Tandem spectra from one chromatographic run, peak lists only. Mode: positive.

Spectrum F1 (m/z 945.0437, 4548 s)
mz = np.array([884.809, 885.852, 909.139, 926.460, 927.314, 928.210])
height = np.array([2, 5, 3, 8, 33, 100])

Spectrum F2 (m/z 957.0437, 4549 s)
mz = np.array([629.689, 631.930, 632.962, 633.873, 644.780, 647.018, 686.911, 688.930, 701.686, 715.094, 729.968, 747.042, 822.907, 883.028, 896.527, 897.252, 897.930, 899.073, 909.914, 911.168, 912.218, 921.175, 922.183, 923.099, 925.215, 926.139, 927.258, 928.371, 939.143, 940.169])
height = np.array([2, 2, 6, 4, 3, 4, 2, 3, 2, 3, 3, 2, 2, 2, 5, 3, 2, 6, 3, 3, 4, 9, 27, 3, 4, 8, 7, 3, 77, 100])

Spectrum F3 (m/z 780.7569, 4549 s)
mz = np.array([95.086, 99.022, 99.024, 106.927, 133.086, 146.981, 147.126, 184.073, 195.946, 260.804, 260.829, 389.304, 456.021, 492.046, 507.050, 554.257, 597.487, 700.684])
height = np.array([6, 4, 4, 6, 5, 6, 4, 100, 5, 4, 5, 28, 5, 5, 5, 5, 7, 5])

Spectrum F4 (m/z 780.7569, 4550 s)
mz = np.array([184.099, 294.355, 389.429, 392.386, 393.442, 394.365, 420.481, 465.493, 480.524, 509.608, 519.557, 552.464, 593.231, 597.790, 606.975, 612.665, 639.772, 656.860, 677.073, 678.787, 692.505, 693.753, 704.310, 704.943, 709.887, 720.714, 721.693, 722.719, 723.836, 737.619, 744.848, 745.758, 748.815, 762.808, 763.735, 764.644])
height = np.array([14, 6, 18, 72, 10, 8, 15, 5, 7, 12, 5, 5, 7, 8, 10, 6, 50, 8, 5, 9, 8, 6, 6, 6, 7, 8, 30, 11, 6, 8, 13, 39, 5, 100, 54, 13])

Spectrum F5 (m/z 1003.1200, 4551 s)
mz = np.array([102.020, 184.073, 281.810, 323.976, 324.883, 409.105, 458.042, 481.849, 546.510, 548.026, 581.162, 652.976, 677.097, 801.284, 852.865, 904.952, 905.950, 985.021])
height = np.array([16, 100, 16, 16, 15, 19, 15, 16, 18, 15, 18, 20, 17, 17, 19, 47, 41, 44])

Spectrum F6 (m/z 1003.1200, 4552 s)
mz = np.array([514.531, 549.347, 579.663, 607.683, 621.124, 624.492, 647.940, 654.842, 661.109, 662.915, 677.815, 698.278, 702.741, 750.974, 763.701, 771.584, 802.013, 814.656, 827.688, 843.016, 870.711, 878.943, 883.121, 889.326, 905.082, 906.153, 927.201, 943.199, 945.951, 954.752, 957.846, 967.301, 967.975, 974.117, 985.175, 986.303])
height = np.array([4, 4, 5, 3, 4, 5, 4, 3, 4, 4, 5, 5, 3, 3, 4, 3, 3, 5, 6, 4, 4, 3, 4, 5, 3, 9, 3, 13, 4, 3, 5, 6, 3, 6, 100, 57])

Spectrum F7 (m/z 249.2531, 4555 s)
mz = np.array([132.102, 231.231])
height = np.array([100, 2])

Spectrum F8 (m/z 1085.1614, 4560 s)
mz = np.array([91.967, 97.101, 106.991, 109.101, 111.117, 193.172, 225.083, 258.748, 286.227, 296.745, 371.241, 441.385, 449.869, 502.247, 624.989, 671.185, 892.918, 905.180, 909.362, 987.068, 1006.882])
height = np.array([43, 100, 53, 80, 63, 50, 56, 45, 49, 58, 54, 52, 57, 59, 60, 62, 53, 52, 57, 55, 61])

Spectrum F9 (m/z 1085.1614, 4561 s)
mz = np.array([509.409, 538.735, 577.718, 724.963, 760.844, 772.852, 832.801, 936.986, 973.807, 988.210, 1001.376, 1007.362, 1011.356, 1012.193, 1024.050, 1025.274, 1026.477, 1032.288, 1039.505, 1048.870, 1049.713, 1050.315, 1051.051, 1055.009, 1067.237, 1068.310])
height = np.array([3, 6, 3, 3, 3, 3, 5, 2, 2, 4, 3, 4, 12, 2, 2, 8, 5, 23, 2, 5, 23, 100, 4, 5, 67, 81])

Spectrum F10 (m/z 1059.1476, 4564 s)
mz = np.array([109.102, 125.088, 190.857, 201.126, 350.963, 408.356, 421.904, 564.274, 579.663, 617.535, 752.681, 771.467, 799.799, 832.378, 1014.033, 1059.132])
height = np.array([8, 7, 6, 20, 7, 6, 5, 7, 7, 8, 7, 6, 6, 6, 9, 100])

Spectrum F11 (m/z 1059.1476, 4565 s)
mz = np.array([1006.388, 1024.346, 1041.102, 1042.298, 1043.005])
height = np.array([2, 2, 9, 100, 2])

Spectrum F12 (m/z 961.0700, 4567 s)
mz = np.array([647.838, 648.896, 926.071, 942.270, 943.370, 944.158])
height = np.array([37, 15, 18, 88, 100, 82])

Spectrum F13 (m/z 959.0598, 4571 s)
mz = np.array([646.878, 647.987, 941.181, 942.209])
height = np.array([32, 15, 57, 100])

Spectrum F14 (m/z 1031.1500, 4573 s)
mz = np.array([106.891, 173.157, 184.073, 205.222, 225.851, 254.843, 377.844, 477.865, 489.288, 544.968, 552.456, 568.361, 652.369, 666.317, 726.771, 779.487, 923.178, 1013.057])
height = np.array([82, 46, 85, 51, 58, 56, 65, 59, 50, 62, 51, 65, 56, 59, 57, 55, 55, 100])

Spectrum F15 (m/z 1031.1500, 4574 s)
mz = np.array([393.319, 619.697, 625.622, 692.381, 704.861, 706.901, 715.926, 718.863, 725.095, 787.856, 859.513, 893.340, 907.199, 913.068, 914.417, 919.309, 923.654, 930.952, 933.200, 934.113, 943.801, 947.093, 950.235, 953.228, 955.103, 969.065, 970.836, 973.013, 974.126, 995.033, 996.039, 998.176, 1000.060, 1013.228, 1014.192, 1014.955])
height = np.array([3, 5, 4, 6, 3, 3, 7, 3, 4, 3, 5, 4, 3, 3, 3, 5, 3, 3, 10, 6, 4, 5, 3, 3, 5, 4, 4, 7, 4, 11, 3, 5, 3, 90, 100, 4])

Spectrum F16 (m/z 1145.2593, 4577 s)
mz = np.array([398.175, 670.741, 679.495, 739.001, 747.747, 782.813, 788.615, 822.504, 853.429, 865.873, 892.730, 893.800, 907.037, 957.972, 987.229, 989.287, 1023.941, 1043.421, 1047.225, 1048.463, 1071.034, 1072.976, 1080.028, 1085.616, 1087.476, 1089.571, 1090.368, 1092.487, 1096.499, 1109.418, 1113.170, 1118.271, 1121.442, 1127.517, 1128.497, 1129.457])
height = np.array([8, 14, 9, 10, 9, 9, 9, 12, 8, 10, 26, 11, 8, 10, 11, 13, 9, 10, 13, 14, 18, 20, 10, 26, 10, 17, 12, 8, 10, 12, 14, 9, 17, 100, 45, 12])

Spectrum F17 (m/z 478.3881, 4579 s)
mz = np.array([252.179, 255.189, 257.182, 275.327, 281.319, 293.235, 295.262, 323.236, 337.357, 349.346, 350.304, 351.331, 371.152, 381.310, 385.475, 391.294, 393.439, 400.388, 402.394, 404.320, 405.482, 417.696, 418.467, 419.470, 420.420, 421.287, 432.351, 433.460, 434.342, 437.323, 441.754, 443.459, 450.413, 459.503, 460.437, 461.457])
height = np.array([3, 3, 5, 3, 7, 5, 5, 4, 6, 3, 4, 3, 6, 3, 6, 6, 4, 5, 4, 5, 6, 6, 19, 10, 24, 13, 9, 10, 4, 6, 3, 18, 4, 22, 100, 77])

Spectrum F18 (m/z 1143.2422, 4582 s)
mz = np.array([298.944, 434.378, 492.315, 499.020, 516.612, 632.800, 723.021, 765.761, 809.778, 847.049, 857.024, 891.693, 909.616, 921.546, 928.019, 929.775, 931.377, 932.218, 939.563, 945.153, 1014.978, 1044.367, 1055.904, 1067.374, 1081.620, 1083.158, 1087.361, 1107.350, 1108.430, 1111.044, 1112.243, 1125.321, 1126.331, 1127.258, 1134.276, 1135.545])
height = np.array([7, 7, 6, 7, 8, 10, 7, 6, 10, 6, 11, 27, 12, 12, 6, 8, 10, 6, 6, 7, 11, 16, 6, 7, 22, 7, 22, 9, 25, 8, 17, 100, 31, 25, 22, 9])

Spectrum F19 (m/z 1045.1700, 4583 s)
mz = np.array([92.941, 127.932, 184.072, 231.007, 260.977, 314.266, 381.056])
height = np.array([50, 49, 100, 63, 53, 51, 63])

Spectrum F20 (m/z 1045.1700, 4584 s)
mz = np.array([420.364, 468.394, 570.832, 580.926, 627.610, 637.711, 656.946, 658.982, 662.806, 727.716, 747.026, 771.149, 773.045, 791.647, 807.133, 808.800, 846.791, 868.955, 876.052, 894.630, 896.164, 903.900, 915.182, 921.068, 926.945, 947.308, 948.184, 957.996, 963.328, 985.027, 996.479, 1009.266, 1010.313, 1011.183, 1027.156, 1028.341])
height = np.array([5, 6, 6, 5, 6, 7, 8, 7, 6, 6, 7, 9, 5, 6, 7, 5, 12, 6, 7, 13, 6, 7, 13, 8, 6, 7, 8, 9, 6, 24, 6, 28, 8, 6, 100, 89])

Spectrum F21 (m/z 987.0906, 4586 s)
mz = np.array([968.232, 969.477, 970.208])
height = np.array([7, 35, 100])

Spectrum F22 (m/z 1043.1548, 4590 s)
mz = np.array([378.376, 603.709, 625.584, 656.696, 663.070, 687.786, 705.695, 711.325, 715.693, 744.137, 749.145, 790.814, 798.569, 898.109, 901.376, 916.078, 925.773, 941.922, 945.170, 956.680, 958.953, 962.831, 971.284, 972.190, 974.928, 983.103, 984.059, 985.214, 990.425, 999.161, 1007.310, 1008.265, 1010.198, 1013.608, 1025.218, 1026.323])
height = np.array([5, 6, 5, 5, 4, 7, 5, 6, 7, 5, 5, 7, 6, 9, 6, 4, 4, 5, 6, 7, 8, 5, 6, 5, 5, 14, 7, 7, 5, 4, 13, 29, 5, 8, 100, 87])

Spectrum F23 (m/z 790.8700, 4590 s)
mz = np.array([121.028, 184.073, 185.076, 186.077, 282.315, 300.325, 338.377, 534.595, 790.875])
height = np.array([2, 59, 10, 4, 3, 100, 16, 3, 28])

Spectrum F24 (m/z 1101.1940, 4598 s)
mz = np.array([1048.218, 1066.400, 1083.250, 1084.331])
height = np.array([2, 3, 8, 100])

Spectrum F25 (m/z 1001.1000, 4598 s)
mz = np.array([106.040, 116.851, 128.972, 184.073, 270.222, 282.223, 306.924, 422.433, 435.063, 489.110, 548.471, 561.877, 761.491, 778.505, 880.525, 880.621, 902.811, 979.506, 983.095])
height = np.array([9, 9, 9, 100, 13, 9, 12, 9, 10, 11, 9, 10, 11, 10, 10, 11, 8, 8, 17])

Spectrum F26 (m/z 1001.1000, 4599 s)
mz = np.array([300.943, 522.857, 547.474, 561.743, 565.759, 612.606, 630.230, 713.844, 733.080, 734.829, 744.975, 783.995, 791.788, 798.197, 817.925, 829.987, 845.597, 888.114, 903.077, 914.104, 914.908, 938.168, 941.082, 941.949, 943.267, 955.359, 956.454, 963.471, 965.300, 966.223, 967.010, 971.666, 974.448, 983.148, 984.309, 985.308])
height = np.array([4, 3, 4, 3, 5, 5, 3, 5, 4, 5, 4, 4, 5, 5, 5, 3, 7, 6, 6, 5, 3, 8, 14, 8, 14, 5, 4, 4, 9, 18, 5, 5, 5, 100, 79, 5])

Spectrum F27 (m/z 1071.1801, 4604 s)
mz = np.array([483.417, 524.551, 572.578, 602.516, 607.793, 619.155, 700.961, 715.901, 744.900, 746.805, 800.212, 811.105, 839.979, 857.553, 870.800, 889.109, 937.380, 994.073, 997.117, 1011.096, 1012.211, 1013.165, 1014.309, 1016.158, 1024.315, 1025.320, 1035.950, 1039.280, 1041.134, 1043.504, 1051.647, 1052.541, 1053.335, 1054.248, 1055.057, 1062.786])
height = np.array([4, 5, 5, 7, 6, 6, 6, 6, 5, 9, 5, 6, 5, 8, 6, 6, 4, 6, 6, 20, 5, 16, 8, 4, 9, 8, 19, 8, 11, 7, 4, 11, 98, 100, 6, 6])

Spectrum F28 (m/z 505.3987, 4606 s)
mz = np.array([165.204, 193.250, 221.119, 271.131, 281.116, 283.116, 355.248, 359.232, 370.420, 375.400, 377.332, 393.249, 404.839, 405.983, 407.403, 417.222, 429.417, 431.339, 443.348, 444.331, 445.404, 447.437, 449.338, 455.480, 459.547, 460.565, 461.404, 463.365, 464.459, 469.557, 470.462, 487.495, 488.359, 489.289, 497.142, 505.404])
height = np.array([3, 3, 3, 3, 8, 5, 3, 3, 3, 5, 4, 3, 3, 6, 4, 8, 2, 2, 2, 4, 13, 6, 5, 3, 8, 3, 8, 3, 3, 6, 3, 100, 16, 7, 18, 98])

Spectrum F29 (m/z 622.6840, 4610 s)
mz = np.array([267.327, 323.389, 562.435, 564.501, 567.314, 604.721, 605.724])
height = np.array([5, 6, 4, 4, 6, 100, 18])

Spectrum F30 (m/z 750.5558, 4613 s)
mz = np.array([184.192, 266.332, 352.309, 361.300, 364.292, 365.255, 387.436, 390.360, 392.421, 423.650, 521.649, 560.677, 595.809, 609.710, 622.696, 626.797, 646.748, 653.001, 661.956, 663.702, 666.804, 672.741, 675.950, 688.770, 690.699, 691.656, 692.854, 697.727, 706.702, 707.760, 708.819, 714.778, 715.757, 720.451, 732.639, 733.906])
height = np.array([3, 4, 3, 4, 100, 13, 38, 63, 25, 3, 3, 3, 3, 22, 3, 10, 3, 4, 4, 8, 3, 3, 5, 5, 18, 4, 5, 4, 4, 10, 3, 7, 11, 4, 75, 21])

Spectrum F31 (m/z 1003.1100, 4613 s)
mz = np.array([98.998, 106.892, 107.996, 113.943, 159.867, 177.822, 184.073, 272.236, 296.822, 380.409, 389.308, 400.319, 400.353, 422.820, 599.105, 756.787, 788.438, 803.757, 821.115, 890.571, 904.947, 905.961])
height = np.array([14, 15, 15, 19, 17, 15, 100, 34, 15, 17, 14, 15, 14, 15, 21, 15, 17, 17, 17, 17, 44, 32])

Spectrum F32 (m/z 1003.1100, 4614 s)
mz = np.array([385.397, 475.252, 509.484, 518.339, 601.603, 633.548, 647.861, 677.874, 692.589, 703.620, 725.419, 728.691, 732.938, 840.948, 874.729, 878.892, 886.214, 900.668, 901.620, 905.294, 906.285, 915.530, 930.056, 942.672, 943.845, 945.004, 946.006, 946.929, 958.954, 967.336, 970.071, 970.963, 976.148, 985.098, 986.105, 986.967])
height = np.array([8, 8, 9, 8, 7, 15, 6, 5, 5, 8, 12, 10, 7, 8, 6, 7, 6, 7, 11, 17, 7, 7, 8, 27, 26, 13, 9, 10, 7, 9, 5, 16, 7, 100, 69, 7])

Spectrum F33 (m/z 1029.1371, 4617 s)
mz = np.array([291.874, 581.976, 729.320, 748.842, 834.971, 932.127, 955.139, 968.991, 969.795, 987.432, 992.704, 993.331, 994.474, 1001.329, 1009.912, 1011.148, 1012.211, 1013.302])
height = np.array([2, 2, 2, 2, 2, 3, 3, 8, 4, 3, 2, 4, 4, 4, 3, 31, 100, 3])

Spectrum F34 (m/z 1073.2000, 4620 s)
mz = np.array([103.912, 106.894, 319.346, 340.745, 414.087, 430.114, 435.535, 500.864, 701.123, 737.665, 793.644, 935.971, 975.031, 976.052])
height = np.array([36, 45, 38, 34, 36, 32, 32, 37, 37, 37, 39, 45, 100, 77])

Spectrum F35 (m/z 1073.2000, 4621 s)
mz = np.array([486.238, 512.727, 537.661, 623.710, 625.629, 686.808, 689.581, 705.809, 789.868, 827.544, 875.881, 888.995, 891.015, 930.688, 937.956, 942.269, 969.011, 975.300, 976.301, 986.213, 993.053, 1000.019, 1002.095, 1012.516, 1013.346, 1014.302, 1015.177, 1016.045, 1029.150, 1038.224, 1039.252, 1041.170, 1055.075, 1056.270, 1057.440, 1065.145])
height = np.array([6, 3, 3, 3, 3, 4, 5, 3, 3, 3, 3, 3, 11, 4, 6, 4, 3, 3, 4, 3, 3, 6, 5, 8, 8, 5, 7, 3, 3, 5, 3, 5, 33, 100, 4, 4])

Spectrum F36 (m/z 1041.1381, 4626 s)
mz = np.array([267.169, 293.205, 477.699, 561.963, 672.920, 700.902, 701.715, 714.813, 717.130, 761.529, 770.746, 771.999, 773.207, 801.285, 814.942, 844.945, 879.032, 909.087, 926.102, 939.301, 940.179, 943.558, 953.245, 979.051, 980.909, 981.822, 982.821, 984.953, 987.377, 1005.135, 1006.288, 1011.271, 1013.456, 1023.153, 1024.234, 1025.160])
height = np.array([4, 4, 5, 5, 4, 8, 8, 4, 4, 5, 5, 6, 7, 4, 4, 6, 8, 4, 4, 6, 4, 4, 8, 6, 26, 14, 7, 10, 4, 16, 24, 12, 4, 100, 93, 9])

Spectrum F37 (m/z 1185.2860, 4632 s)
mz = np.array([371.346, 506.735, 517.687, 528.027, 579.507, 624.769, 651.330, 658.700, 667.674, 774.634, 786.536, 787.768, 807.039, 837.903, 858.695, 894.165, 897.934, 901.223, 1011.052, 1021.294, 1022.501, 1040.292, 1050.911, 1099.356, 1123.036, 1125.281, 1126.522, 1130.428, 1139.605, 1140.322, 1141.323, 1142.327, 1148.643, 1153.640, 1167.512, 1168.283])
height = np.array([8, 12, 11, 10, 16, 18, 8, 12, 12, 11, 11, 8, 9, 21, 14, 15, 17, 16, 10, 17, 14, 20, 16, 34, 21, 32, 28, 9, 16, 25, 13, 13, 13, 13, 100, 99])

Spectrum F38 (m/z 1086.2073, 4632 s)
mz = np.array([97.983, 153.974, 156.991, 218.012, 242.042, 347.274, 401.924, 425.970, 468.879, 490.999, 508.457, 624.154, 626.464, 699.578])
height = np.array([69, 62, 82, 64, 63, 73, 69, 90, 67, 62, 100, 61, 75, 66])

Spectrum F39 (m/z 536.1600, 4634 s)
mz = np.array([149.044, 167.055, 221.084, 223.063, 225.042, 239.094, 281.051, 297.082, 299.061, 326.965, 341.017, 344.975, 359.027, 415.035, 417.856, 476.869, 503.106])
height = np.array([46, 11, 10, 10, 2, 6, 61, 3, 100, 3, 8, 14, 16, 55, 6, 12, 9])

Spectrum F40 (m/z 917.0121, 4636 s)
mz = np.array([184.073, 282.315, 296.331, 300.325, 328.356, 338.377, 352.393, 356.388, 899.000, 917.014])
height = np.array([2, 7, 14, 52, 5, 18, 30, 100, 15, 76])

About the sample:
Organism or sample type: Homo sapiens
Instrument: LTQ Orbitrap Velos
This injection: treatment: icMERS-CoV infection; time: 24 h; material: primary lung fibroblasts; method: lipidomics LC-MS/MS, HSST3 column, positive mode
Title: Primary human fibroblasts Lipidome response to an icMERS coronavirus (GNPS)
